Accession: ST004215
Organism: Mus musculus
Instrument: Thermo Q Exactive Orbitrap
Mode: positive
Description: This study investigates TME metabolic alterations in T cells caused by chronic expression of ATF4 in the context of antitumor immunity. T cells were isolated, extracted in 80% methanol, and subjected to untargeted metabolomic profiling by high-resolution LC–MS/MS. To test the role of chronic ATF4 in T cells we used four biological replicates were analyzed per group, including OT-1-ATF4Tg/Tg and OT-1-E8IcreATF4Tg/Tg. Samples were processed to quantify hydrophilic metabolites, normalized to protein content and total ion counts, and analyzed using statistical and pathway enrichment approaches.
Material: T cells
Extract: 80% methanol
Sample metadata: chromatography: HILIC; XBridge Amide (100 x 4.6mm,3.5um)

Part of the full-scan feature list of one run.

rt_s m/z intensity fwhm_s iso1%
821 125.0709 7.8e5 49 -
822 132.1018 2.2e7 19 -
822 118.0862 5.6e6 17 -
822 146.0811 1.0e6 33 -
822 150.0581 8.6e5 7 -
824 146.1650 7.5e6 17 -
824 74.0964 6.6e5 61 -
826 124.0869 1.1e6 38 -
828 83.0603 2.8e6 9 -
828 133.1053 1.3e6 11 -
830 81.0447 1.1e6 70 -
831 86.0963 1.2e6 26 -
833 171.1490 1.0e6 42 -
833 150.0581 8.1e5 17 -
835 132.1017 2.3e7 10 6
835 118.0861 6.1e6 10 -
835 90.0549 9.5e5 10 -
835 116.0706 6.9e5 10 -
842 146.1650 8.7e6 17 -
842 125.0709 8.3e5 17 -
843 483.9912 1.1e6 16 10
843 146.0811 1.1e6 14 -
843 79.9897 6.4e5 171 -
847 123.0552 9.8e5 26 -
849 166.0861 3.3e6 75 -
850 86.0964 1.3e6 17 -
850 90.0549 9.8e5 16 -
861 83.0603 3.1e6 47 -
861 146.0811 1.1e6 12 -
861 171.1490 1.1e6 47 -
861 150.0581 9.0e5 30 -
866 90.0549 9.8e5 44 -
868 523.9974 7.8e5 33 10
880 83.0603 2.7e6 16 -
880 150.0581 8.4e5 11 -
884 166.0861 3.4e6 42 -
884 86.0963 1.3e6 25 -
885 132.1018 2.5e7 314 -
885 123.0552 1.0e6 63 -
885 72.0808 6.9e5 94 -
885 116.0706 6.9e5 162 -
894 83.0603 2.7e6 17 -
898 86.0963 1.3e6 14 -
903 150.0581 9.2e5 33 -
908 81.0447 1.0e6 255 -
910 166.0860 3.3e6 23 -
910 146.0811 1.2e6 63 -
913 83.0604 2.4e6 10 -
919 158.1650 7.6e5 119 -
943 166.0861 3.5e6 12 -
943 171.1490 1.2e6 12 -
943 123.0552 1.0e6 225 -
943 150.0582 9.4e5 12 -
945 83.0603 2.7e6 21 -
961 157.1697 2.1e7 56 10
961 166.0860 3.5e6 19 -
966 64.0159 5.1e5 16 -
971 83.0603 2.6e6 30 -
971 150.0582 9.3e5 57 -
971 74.0964 7.2e5 216 -
973 86.0963 1.3e6 7 -
973 64.0159 4.8e5 5 -
987 86.0963 1.3e6 24 -
988 166.0860 3.5e6 26 -
992 83.0603 2.5e6 12 -
994 171.1489 1.1e6 57 -
1002 72.0808 6.8e5 94 -
1002 116.0706 6.7e5 218 -
1004 86.0963 1.4e6 21 -
1011 118.0862 6.6e6 314 -
1011 166.0861 3.2e6 19 -
1011 171.1490 1.1e6 19 -
1011 150.0581 8.4e5 199 -
1011 72.0808 6.6e5 120 -
1018 175.1187 3.5e6 31 6
1023 83.0603 2.2e6 5 -
1027 171.1489 1.1e6 19 -
1028 166.0860 3.1e6 7 -
1028 83.0603 2.3e6 9 -
1032 147.1126 5.5e5 42 7
1035 166.0860 3.1e6 12 -
1051 166.0861 3.4e6 26 -
1051 90.0549 9.0e5 108 -
1060 83.0604 2.2e6 7 -
1084 86.0963 1.2e6 28 -
1086 166.0861 3.1e6 30 -
1086 171.1490 1.1e6 108 -
1086 74.0600 5.4e5 68 -
1096 83.0603 3.0e6 21 -
1102 184.0731 3.4e6 85 -
1107 166.0861 2.7e6 52 -
1124 83.0603 3.5e6 12 -
1128 83.0603 3.5e6 16 -
1140 74.0964 1.1e6 99 -
1142 146.0811 2.2e6 152 -
1145 88.0756 6.4e5 183 -
1145 72.0808 5.4e5 150 -
1147 74.0600 6.2e5 52 -
1150 134.0809 7.9e5 437 -
1161 118.0862 5.5e6 74 -
1161 74.0600 6.7e5 24 -
1161 90.0549 6.3e5 115 -
1175 74.0964 1.3e6 30 -
1182 83.0603 3.1e6 7 -
1185 81.0447 9.7e5 68 -
1194 60.0446 9.0e5 163 -
1196 83.0603 3.8e6 9 -
1196 79.9896 8.3e5 184 -
1198 125.0709 1.3e6 597 -
1198 74.0964 1.3e6 10 -
1199 146.0811 2.4e6 76 6
1199 124.0869 1.2e6 348 -
1206 83.0603 4.2e6 28 -
1215 146.1650 1.9e7 263 8
1215 129.1386 6.2e5 303 -
1217 90.0913 5.4e5 68 -
1221 165.0507 5.6e5 65 10
1224 74.0964 1.4e6 18 -
1224 88.0756 8.1e5 76 -
1231 118.0862 3.3e6 134 -
1231 90.0913 6.4e5 38 -
1233 132.1018 1.0e7 128 -
1233 146.0812 2.4e6 171 -
1233 60.0446 1.1e6 14 -
1235 134.0810 5.8e5 134 -
1244 74.0600 8.5e5 68 -
1253 171.1490 1.4e6 106 -
1253 60.0446 1.3e6 27 -
1256 74.0965 1.2e6 11 -
1256 83.0604 1.1e6 18 -
1262 74.0964 1.4e6 25 -
1262 171.1489 1.3e6 92 9
1262 123.0552 1.0e6 145 -
1262 74.0600 7.8e5 92 -
1276 83.0603 1.3e6 25 -
1302 90.0913 6.6e5 92 -
1309 83.0603 1.4e6 33 -
1314 83.0603 1.4e6 9 -
1314 88.0756 7.9e5 160 -
1322 74.0964 1.4e6 9 -
1323 166.0861 7.2e5 29 -
1342 83.0603 1.6e6 13 -
1353 83.0603 1.7e6 20 -
1353 74.0964 1.6e6 7 -
1353 124.0869 7.8e5 24 -
1354 166.0861 6.3e5 13 -
1354 90.0913 6.1e5 13 -
1356 147.1683 1.1e6 24 -
1356 171.1490 1.0e6 13 -
1356 74.0600 6.8e5 13 -
1362 74.0964 1.6e6 6 -
1365 83.0603 1.7e6 13 -
1365 74.0964 1.7e6 20 -
1365 90.0913 5.9e5 11 -
1367 132.1018 5.7e6 142 -
1367 118.0862 2.1e6 124 -
1367 171.1490 1.0e6 122 -
1367 74.0600 6.4e5 11 -
1378 90.0913 6.0e5 24 -
1386 74.0964 1.6e6 31 -
1386 74.0600 6.8e5 24 -
1395 123.0552 5.1e5 9 -
1410 90.0913 6.1e5 17 -
1413 74.0964 1.7e6 32 -
1415 123.0552 5.1e5 78 -
1417 90.0913 5.9e5 41 -
1419 83.0603 2.2e6 44 -
1428 74.0600 6.4e5 92 -
1436 166.0861 6.4e5 76 -
1443 83.0603 2.2e6 15 -
1443 74.0964 1.8e6 17 -
1467 83.0603 3.2e6 33 -
1474 81.0447 8.3e5 20 -
1478 74.0964 1.9e6 11 -
1478 88.0757 6.8e5 13 -
1480 122.0964 9.5e5 65 9
1482 83.0603 1.3e7 15 -
1482 81.0447 2.0e6 7 -
1482 79.9897 1.1e6 50 -
1484 105.0423 6.3e5 26 4
1487 95.0603 2.6e6 16 -
1491 74.0964 3.1e6 22 -
1491 88.1120 8.6e5 25 6
1493 83.0603 2.5e7 13 -
1493 167.1177 1.3e6 270 -
1493 139.1229 5.0e5 31 8
1494 81.0448 4.6e6 16 -
1496 393.2854 2.7e6 11 22
1498 83.0603 2.9e7 11 5
1500 181.1333 2.0e6 41 9
1500 167.1177 1.8e6 4 -
1500 74.0964 3.9e6 5 5
1501 132.1018 3.9e6 4 -
1501 146.0810 1.6e6 19 -
1501 74.0600 6.2e5 12 -
1501 74.0964 3.7e6 3 5
1501 118.0861 1.2e6 4 -
1501 90.0913 1.1e6 37 5
1501 84.0806 1.0e6 34 5
1501 88.0756 9.3e5 7 -
